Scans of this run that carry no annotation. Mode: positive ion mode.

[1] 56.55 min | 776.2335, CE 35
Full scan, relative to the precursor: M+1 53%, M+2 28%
INTENSE: [281.0015 / 502.9220 / 740.2373 / 757.5451 / 371.1212 / 715.5927 / 740.8491 / 355.1807 / 716.8015 / 444.9109]
MODERATE: [758.6663 / 589.4807 / 759.5919 / 731.3231 / 717.6175 / 729.3411 / 727.2877 / 587.3668]

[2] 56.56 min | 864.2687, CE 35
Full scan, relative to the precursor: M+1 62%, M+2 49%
INTENSE: [355.1285 / 281.1863 / 445.1081]
MODERATE: [370.8996 / 814.1949 / 429.0571 / 605.5656 / 341.0504 / 267.0417 / 805.4536 / 845.5982 / 705.6008 / 814.8163 / 648.4299 / 249.2010 / 804.5546]
FAINT: [502.3890 / 503.0696]

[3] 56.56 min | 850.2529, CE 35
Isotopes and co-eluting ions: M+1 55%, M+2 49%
INTENSE: [815.5869 / 832.9911 / 354.9780 / 356.1313 / 502.8190 / 790.6629]
MODERATE: [805.4043 / 370.8384 / 519.7408 / 503.9095 / 444.9644 / 698.3718 / 619.5572 / 804.6328 / 776.6170 / 730.6362 / 814.4341 / 791.4958]

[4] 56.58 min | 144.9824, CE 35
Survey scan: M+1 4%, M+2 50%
INTENSE: [103.9123]
FAINT: [104.9564]

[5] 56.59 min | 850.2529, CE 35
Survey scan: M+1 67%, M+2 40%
INTENSE: [355.0793 / 814.1570]
MODERATE: [831.5441 / 502.9768 / 281.0801 / 814.8753 / 789.5803 / 428.8497 / 787.5136 / 267.0501 / 790.7114 / 661.5113 / 371.1194 / 444.8993 / 605.6069 / 491.0708 / 591.2111 / 689.6862]

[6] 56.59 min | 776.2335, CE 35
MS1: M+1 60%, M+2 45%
INTENSE: [740.4884 / 281.2381 / 502.7943 / 715.6354 / 370.8977 / 429.1650 / 445.1064 / 757.7361 / 355.1521 / 729.6119 / 739.8327 / 717.7081]
MODERATE: [687.2728 / 713.8705 / 518.8543 / 460.4329 / 759.5747 / 557.7369]

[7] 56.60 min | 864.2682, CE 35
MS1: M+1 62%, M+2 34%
INTENSE: [355.1152 / 371.0419]
MODERATE: [444.9738 / 429.0239 / 281.1020 / 503.1534 / 341.1114 / 814.6296 / 803.5370 / 845.4032 / 267.0086 / 631.7755]
FAINT: [519.0557 / 325.0480 / 529.2874 / 719.3141 / 733.4454 / 789.6685]

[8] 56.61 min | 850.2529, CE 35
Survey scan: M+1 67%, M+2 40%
INTENSE: [815.6643 / 356.1805 / 355.1096 / 832.5126 / 765.9099]
MODERATE: [250.7771 / 801.1876 / 281.1263 / 791.4901 / 563.0829 / 748.5113 / 751.1945 / 704.0336 / 678.8398 / 348.7644 / 371.0331 / 428.8817 / 790.6033]

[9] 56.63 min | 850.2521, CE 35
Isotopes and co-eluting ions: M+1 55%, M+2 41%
INTENSE: [355.2241 / 789.3754 / 814.6741 / 813.8044]
MODERATE: [831.6214 / 281.0834 / 371.1572 / 444.9661 / 325.2737 / 761.7387 / 791.9921 / 775.5268 / 547.5982 / 519.0325 / 502.9026 / 429.2219 / 251.0468 / 341.1754]

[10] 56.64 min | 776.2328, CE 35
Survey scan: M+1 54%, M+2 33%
INTENSE: [740.5864 / 503.0023 / 757.7272 / 281.0794 / 715.6201 / 429.0776 / 370.9991 / 729.5939 / 444.9335]
MODERATE: [759.5338 / 659.4150 / 519.3989 / 739.7070 / 730.3837 / 501.3768 / 631.6349 / 603.5612 / 717.5494]

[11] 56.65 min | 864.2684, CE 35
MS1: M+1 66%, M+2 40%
INTENSE: [355.1873 / 281.0732 / 371.0394]
MODERATE: [428.9790 / 445.1155 / 341.0370 / 814.6801 / 845.8278 / 267.1186 / 813.8964 / 502.8026 / 803.6146 / 325.1732 / 576.8168]
FAINT: [265.1672 / 689.1370 / 747.0478 / 804.5687]

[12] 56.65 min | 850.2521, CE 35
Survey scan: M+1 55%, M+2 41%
INTENSE: [815.4584 / 356.0963 / 355.2084 / 814.6907]
MODERATE: [805.3451 / 282.1920 / 832.3951 / 791.5727 / 503.1123 / 776.6561 / 559.4713 / 281.1626 / 490.7042 / 783.5982 / 297.2413 / 445.0146 / 801.5594 / 635.2014]

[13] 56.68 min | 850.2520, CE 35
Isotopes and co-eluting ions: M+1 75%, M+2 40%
INTENSE: [355.0392 / 814.1796 / 761.5247 / 281.0940 / 814.8864 / 267.0405 / 429.0427]
MODERATE: [789.5898 / 371.1592 / 503.2063 / 805.5519 / 661.5017 / 592.1981 / 545.6120 / 518.7838 / 675.6231 / 576.8320 / 831.5258]

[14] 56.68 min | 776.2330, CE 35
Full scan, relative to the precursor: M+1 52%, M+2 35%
INTENSE: [281.2151 / 371.0082 / 740.6257 / 502.6674 / 429.1099 / 729.6335 / 757.5172 / 503.2824 / 355.1019 / 739.7966 / 715.5029 / 717.5802]
MODERATE: [518.8313 / 341.0141 / 701.4227 / 687.5156 / 444.9785 / 587.8666]

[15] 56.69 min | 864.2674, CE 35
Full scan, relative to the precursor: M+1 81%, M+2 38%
INTENSE: [355.2023 / 371.0685 / 341.2013 / 281.0899 / 445.0623]
MODERATE: [429.1534 / 267.1418 / 817.7454 / 814.2954 / 503.3359 / 845.6254 / 518.9233 / 803.5436 / 325.2454 / 805.5829 / 801.7751 / 775.5975 / 250.9544]

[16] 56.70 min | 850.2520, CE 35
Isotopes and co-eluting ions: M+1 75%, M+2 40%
INTENSE: [815.2096 / 355.0922 / 832.5956 / 356.0794 / 804.4597 / 430.1716 / 281.2304 / 503.8528 / 833.6675]
MODERATE: [815.9302 / 561.4935 / 428.8314 / 777.0379 / 789.9090 / 751.6647 / 801.3309 / 619.6581 / 793.2275]

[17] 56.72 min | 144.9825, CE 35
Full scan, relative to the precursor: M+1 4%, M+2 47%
INTENSE: [103.9441]
FAINT: [104.9405]

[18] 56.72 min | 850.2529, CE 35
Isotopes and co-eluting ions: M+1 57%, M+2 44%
INTENSE: [355.1317 / 814.2711 / 428.9409 / 444.8445]
MODERATE: [503.1214 / 281.0148 / 831.7394 / 789.5529 / 619.3106 / 371.3226 / 631.5297 / 832.5778 / 704.9753 / 804.3328 / 805.4453 / 815.0627 / 677.3878 / 518.2497]

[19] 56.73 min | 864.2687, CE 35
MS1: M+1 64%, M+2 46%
INTENSE: [355.0310 / 281.2249 / 444.8854 / 371.1587 / 341.2046 / 428.9868]
MODERATE: [267.0363 / 814.3926 / 804.5519 / 803.7155 / 503.0688 / 845.6724 / 265.0123 / 789.5245]
FAINT: [817.5248 / 297.0391 / 828.0751 / 325.2256]

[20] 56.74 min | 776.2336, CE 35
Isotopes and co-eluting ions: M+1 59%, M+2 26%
INTENSE: [740.5881 / 757.5466 / 281.0386 / 715.4739 / 429.0438 / 444.9655 / 739.7906 / 503.0700 / 518.8307]
MODERATE: [729.6900 / 519.6636 / 371.1057 / 759.5876 / 687.5952 / 701.3182 / 267.1403 / 502.3990 / 688.4614]

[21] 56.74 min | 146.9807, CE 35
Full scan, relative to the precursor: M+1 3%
INTENSE: [105.9876]
FAINT: [119.1080]

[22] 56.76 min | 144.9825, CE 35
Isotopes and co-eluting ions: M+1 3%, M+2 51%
INTENSE: [103.9183]
FAINT: [105.0323]

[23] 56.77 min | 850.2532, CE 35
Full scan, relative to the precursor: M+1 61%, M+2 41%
INTENSE: [814.2498 / 355.1318 / 831.5336 / 444.9105]
MODERATE: [281.1150 / 789.5235 / 502.8646 / 429.0674 / 790.8115 / 761.3230 / 266.9366 / 717.4448 / 675.5643 / 833.4641 / 735.2919 / 805.6639 / 643.5446 / 775.5670]

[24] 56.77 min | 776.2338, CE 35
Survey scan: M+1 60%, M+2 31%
INTENSE: [502.9532 / 740.3520 / 715.5550 / 281.1316 / 370.9781 / 429.1124 / 757.4994]
MODERATE: [297.1183 / 758.7421 / 687.6352 / 716.6447 / 444.9626 / 717.7346 / 730.5006 / 354.8947 / 729.3766 / 659.6302 / 644.9996]

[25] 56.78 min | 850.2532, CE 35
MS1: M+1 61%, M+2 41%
INTENSE: [356.1987 / 814.7773 / 355.1239 / 815.7150 / 503.6940 / 833.4804 / 577.5990 / 445.8635 / 281.0853 / 793.5776]
MODERATE: [765.4373 / 631.3473 / 832.6552 / 804.6306 / 429.9333 / 267.0584 / 519.7089 / 698.6314]

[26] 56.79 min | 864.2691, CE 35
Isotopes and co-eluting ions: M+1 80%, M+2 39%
INTENSE: [355.0890 / 371.1057 / 444.8727]
MODERATE: [281.2385 / 341.0466 / 267.0396 / 814.1053 / 428.9708 / 576.8093 / 297.1514 / 503.1437 / 251.1020 / 324.9946 / 617.4227 / 803.3825 / 690.9909 / 805.7264]
FAINT: [370.3901]

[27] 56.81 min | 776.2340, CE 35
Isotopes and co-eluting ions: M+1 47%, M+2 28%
INTENSE: [740.4724 / 502.9639 / 281.1865 / 429.0499 / 370.9510 / 444.9068]
MODERATE: [518.9578 / 355.0454 / 267.0731 / 756.7449 / 757.6306 / 503.9966 / 741.6118 / 739.6231 / 341.0704 / 715.7492 / 297.1804 / 729.4052]

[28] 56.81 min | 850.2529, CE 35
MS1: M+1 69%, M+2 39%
INTENSE: [355.0531 / 813.9362 / 281.1047]
MODERATE: [444.9294 / 370.9043 / 429.1236 / 502.8654 / 814.6458 / 831.4828 / 461.3775 / 790.5151 / 800.5530 / 789.5709 / 267.1989 / 771.6788 / 761.3927 / 519.3214 / 341.0769]

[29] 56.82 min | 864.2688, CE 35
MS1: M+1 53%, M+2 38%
INTENSE: [355.0684 / 281.0459 / 341.1299 / 371.0208 / 444.7958]
MODERATE: [267.1849 / 429.0880 / 325.2236 / 502.8798 / 814.2379 / 775.6160 / 518.7361 / 789.5109 / 603.2277 / 803.3893 / 804.4085 / 251.1537 / 745.8281]

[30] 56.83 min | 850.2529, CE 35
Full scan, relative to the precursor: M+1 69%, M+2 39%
INTENSE: [815.6302 / 355.0307 / 356.1146 / 815.0099]
MODERATE: [281.0053 / 833.3237 / 801.3439 / 791.0408 / 503.9636 / 805.3720 / 446.1700 / 509.1920 / 429.0125 / 689.3235 / 721.2094 / 430.0481 / 792.8486 / 296.9600]

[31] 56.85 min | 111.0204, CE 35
INTENSE: [88.0950 / 107.9135]
MODERATE: [103.9124]

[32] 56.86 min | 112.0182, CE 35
INTENSE: [91.4102]
MODERATE: [100.2606]

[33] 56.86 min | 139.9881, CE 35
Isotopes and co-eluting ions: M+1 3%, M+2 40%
INTENSE: [98.8919]
FAINT: [95.9685]

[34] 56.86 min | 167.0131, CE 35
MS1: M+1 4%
INTENSE: [125.9509]

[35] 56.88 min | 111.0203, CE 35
INTENSE: [111.0242]
FAINT: [92.1053 / 108.0885 / 65.9545 / 69.0348 / 104.0421 / 95.8897]

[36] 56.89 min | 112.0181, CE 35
INTENSE: [91.4962]
MODERATE: [90.8741 / 100.4490 / 99.8248]

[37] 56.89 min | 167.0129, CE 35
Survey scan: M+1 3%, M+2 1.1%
INTENSE: [125.9269]

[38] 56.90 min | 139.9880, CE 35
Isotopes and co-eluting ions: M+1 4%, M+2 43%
INTENSE: [98.9212]
MODERATE: [95.9318]

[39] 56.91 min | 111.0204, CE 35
INTENSE: [69.0293 / 93.0079]
MODERATE: [82.0768 / 104.1216]

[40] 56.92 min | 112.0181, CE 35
INTENSE: [91.3573]
MODERATE: [100.5079 / 99.8679]

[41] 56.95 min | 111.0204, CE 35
INTENSE: [111.0237]
MODERATE: [97.0469 / 108.0237]
FAINT: [71.0539 / 70.0511 / 66.0779]

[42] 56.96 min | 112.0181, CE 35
INTENSE: [71.0400 / 92.1092 / 109.0971]
MODERATE: [110.0480 / 67.9929 / 97.0207 / 101.1091]
FAINT: [97.8636 / 84.0161 / 73.0161 / 69.0714 / 94.0590]

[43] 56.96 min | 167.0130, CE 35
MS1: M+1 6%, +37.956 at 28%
INTENSE: [125.9842]
FAINT: [146.0498 / 153.9538 / 149.0064 / 155.0885]

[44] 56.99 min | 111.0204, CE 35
INTENSE: [89.5192]
MODERATE: [90.5331 / 98.3591]
FAINT: [99.2681 / 91.5179 / 100.3926]

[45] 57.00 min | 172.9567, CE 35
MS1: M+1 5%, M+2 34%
INTENSE: [131.9592]

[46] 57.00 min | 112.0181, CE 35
INTENSE: [91.6200]
MODERATE: [90.9296 / 100.4464]
FAINT: [99.8327]

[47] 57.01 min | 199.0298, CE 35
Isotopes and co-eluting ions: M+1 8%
INTENSE: [157.9943]
FAINT: [181.1364 / 153.0034 / 189.8043]

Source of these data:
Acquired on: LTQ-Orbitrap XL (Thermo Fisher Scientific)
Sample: blank injection
Dataset: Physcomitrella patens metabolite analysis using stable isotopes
